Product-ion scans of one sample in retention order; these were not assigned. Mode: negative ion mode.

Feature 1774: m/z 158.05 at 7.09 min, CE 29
96.90 : 1
112.94 : 4
114.06 : 1
138.96 : 1
158.13 : 100

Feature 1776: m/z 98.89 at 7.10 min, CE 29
54.68 : 4
98.74 : 100

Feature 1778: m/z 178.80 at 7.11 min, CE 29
88.90 : 2
118.66 : 5
134.78 : 100
142.95 : 6
160.91 : 18

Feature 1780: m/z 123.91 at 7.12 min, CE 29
61.64 : 100
79.17 : 24
79.79 : 61
103.78 : 4
104.93 : 9
105.75 : 6
123.86 : 52

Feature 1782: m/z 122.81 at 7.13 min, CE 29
58.77 : 3
77.81 : 13
91.00 : 2
91.91 : 1
92.80 : 3
93.75 : 5
103.75 : 6
104.79 : 11
122.77 : 100

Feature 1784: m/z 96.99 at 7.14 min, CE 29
52.62 : 4
96.79 : 100

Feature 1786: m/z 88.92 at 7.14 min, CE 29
58.94 : 1
70.98 : 1
74.94 : 1
88.75 : 100

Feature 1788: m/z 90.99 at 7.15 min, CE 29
88.97 : 1
90.70 : 100

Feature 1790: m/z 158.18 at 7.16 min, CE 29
96.86 : 1
110.85 : 1
112.93 : 2
114.86 : 1
138.92 : 3
158.06 : 100

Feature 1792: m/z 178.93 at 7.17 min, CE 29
88.75 : 4
116.84 : 2
118.92 : 3
134.81 : 100
142.78 : 3
149.86 : 4
160.76 : 14
178.99 : 5

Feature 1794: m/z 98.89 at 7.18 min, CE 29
54.67 : 4
98.76 : 100

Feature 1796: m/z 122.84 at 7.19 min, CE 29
58.97 : 2
59.71 : 5
77.94 : 6
90.81 : 4
92.95 : 3
103.91 : 9
104.78 : 11
105.87 : 1
122.89 : 100

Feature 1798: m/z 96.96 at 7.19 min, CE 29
52.76 : 4
96.68 : 100

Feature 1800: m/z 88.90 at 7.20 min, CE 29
88.11 : 14
88.74 : 100

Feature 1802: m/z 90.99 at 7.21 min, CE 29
88.85 : 2
90.75 : 100

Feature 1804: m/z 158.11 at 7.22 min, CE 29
97.04 : 1
112.91 : 3
113.86 : 1
114.94 : 1
138.92 : 2
158.15 : 100

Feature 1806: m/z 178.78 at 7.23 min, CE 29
88.84 : 6
118.88 : 3
134.61 : 100
142.90 : 3
150.87 : 3
161.02 : 16
179.10 : 2

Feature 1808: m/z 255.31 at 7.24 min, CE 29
167.14 : 5
183.55 : 3
185.21 : 2
190.96 : 7
192.36 : 3
193.01 : 4
202.17 : 3
211.51 : 11
212.79 : 11
215.07 : 5
227.29 : 7
230.82 : 15
234.71 : 7
237.08 : 34
239.05 : 17
241.03 : 11
241.94 : 6
255.24 : 100

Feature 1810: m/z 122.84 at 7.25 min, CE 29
58.83 : 6
59.80 : 3
77.97 : 7
80.01 : 1
92.09 : 1
92.89 : 1
101.92 : 1
103.73 : 5
105.02 : 2
122.78 : 100

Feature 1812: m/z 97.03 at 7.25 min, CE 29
52.65 : 4
96.68 : 100

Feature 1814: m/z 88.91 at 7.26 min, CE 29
70.90 : 1
88.70 : 100

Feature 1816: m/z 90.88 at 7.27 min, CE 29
58.67 : 1
70.96 : 1
90.84 : 100

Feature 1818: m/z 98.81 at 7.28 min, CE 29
54.57 : 5
97.02 : 1
98.80 : 100

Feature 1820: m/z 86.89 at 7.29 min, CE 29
85.69 : 8
86.72 : 100

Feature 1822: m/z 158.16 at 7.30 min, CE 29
112.88 : 2
113.87 : 1
116.00 : 1
139.00 : 1
140.98 : 1
158.02 : 100

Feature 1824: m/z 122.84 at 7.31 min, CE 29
59.83 : 5
76.90 : 1
77.86 : 8
93.97 : 2
103.79 : 7
104.88 : 9
122.80 : 100

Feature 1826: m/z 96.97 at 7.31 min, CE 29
52.70 : 4
96.75 : 100

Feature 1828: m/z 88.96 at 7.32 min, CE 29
74.96 : 1
88.78 : 100

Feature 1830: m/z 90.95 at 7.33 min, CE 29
60.91 : 1
90.71 : 100

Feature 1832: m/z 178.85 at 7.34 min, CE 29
88.65 : 3
118.82 : 4
134.74 : 100
142.97 : 6
148.86 : 3
160.93 : 19

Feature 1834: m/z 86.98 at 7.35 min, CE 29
85.75 : 8
86.72 : 100

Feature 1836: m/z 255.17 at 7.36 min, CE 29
152.94 : 2
181.16 : 1
182.93 : 1
192.20 : 1
193.16 : 2
195.13 : 7
210.94 : 6
212.13 : 1
220.92 : 2
227.12 : 7
228.18 : 4
232.21 : 1
235.87 : 2
237.21 : 18
238.27 : 15
242.12 : 2
244.94 : 3
255.34 : 100

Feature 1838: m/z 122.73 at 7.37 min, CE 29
58.84 : 8
59.64 : 4
93.12 : 3
103.85 : 9
105.01 : 11
122.98 : 100

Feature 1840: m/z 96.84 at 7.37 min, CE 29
52.55 : 3
96.77 : 100

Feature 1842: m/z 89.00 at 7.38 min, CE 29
87.95 : 7
88.82 : 100

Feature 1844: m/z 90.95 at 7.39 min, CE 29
73.06 : 1
89.13 : 1
90.80 : 100

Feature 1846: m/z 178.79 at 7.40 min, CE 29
88.88 : 2
118.74 : 4
134.61 : 100
143.01 : 4
160.99 : 11
178.98 : 3

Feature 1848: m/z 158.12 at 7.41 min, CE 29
111.06 : 1
112.91 : 2
129.03 : 2
138.84 : 2
140.93 : 1
158.00 : 100

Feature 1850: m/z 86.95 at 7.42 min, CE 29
85.92 : 9
86.88 : 100

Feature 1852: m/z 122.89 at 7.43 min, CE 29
59.02 : 1
59.83 : 3
77.97 : 6
79.91 : 1
93.89 : 2
101.97 : 1
103.89 : 5
104.71 : 12
105.90 : 1
122.81 : 100

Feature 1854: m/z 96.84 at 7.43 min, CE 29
52.72 : 3
96.67 : 100

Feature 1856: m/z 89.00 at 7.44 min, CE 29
87.86 : 7
88.76 : 100

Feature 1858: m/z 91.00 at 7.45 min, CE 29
70.93 : 1
88.87 : 1
90.83 : 100

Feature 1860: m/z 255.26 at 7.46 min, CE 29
127.06 : 2
183.04 : 3
192.21 : 3
195.06 : 5
207.56 : 4
209.56 : 2
210.93 : 15
212.78 : 8
228.87 : 9
230.84 : 17
233.86 : 6
235.29 : 5
236.93 : 47
238.15 : 11
241.14 : 7
242.17 : 4
242.94 : 2
255.17 : 100

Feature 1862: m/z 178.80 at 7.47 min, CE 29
88.79 : 2
118.96 : 2
133.79 : 6
134.75 : 100
143.00 : 5
158.87 : 2
161.00 : 14
179.11 : 3

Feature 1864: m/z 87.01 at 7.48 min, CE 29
85.75 : 7
86.69 : 100

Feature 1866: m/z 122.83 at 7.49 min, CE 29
58.81 : 8
77.79 : 7
94.05 : 4
103.67 : 9
104.89 : 7
122.82 : 100

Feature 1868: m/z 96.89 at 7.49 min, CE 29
52.77 : 3
96.71 : 100

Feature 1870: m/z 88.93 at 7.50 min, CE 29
58.90 : 1
88.66 : 100

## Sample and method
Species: Nicotiana tabacum
Preparation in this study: Lyophilized leaf (6 mg) extracted in methanol with recovery standards on a MicroLab STAR system; split for LC and GC. LC-MS on Thermo LTQ in positive and negative ion modes.
Strain: White Burley
Method: LC-MS negative ion mode, Thermo LTQ
Material: leaf
Study: M-CMV infected Nicotiana tabacum
Accession: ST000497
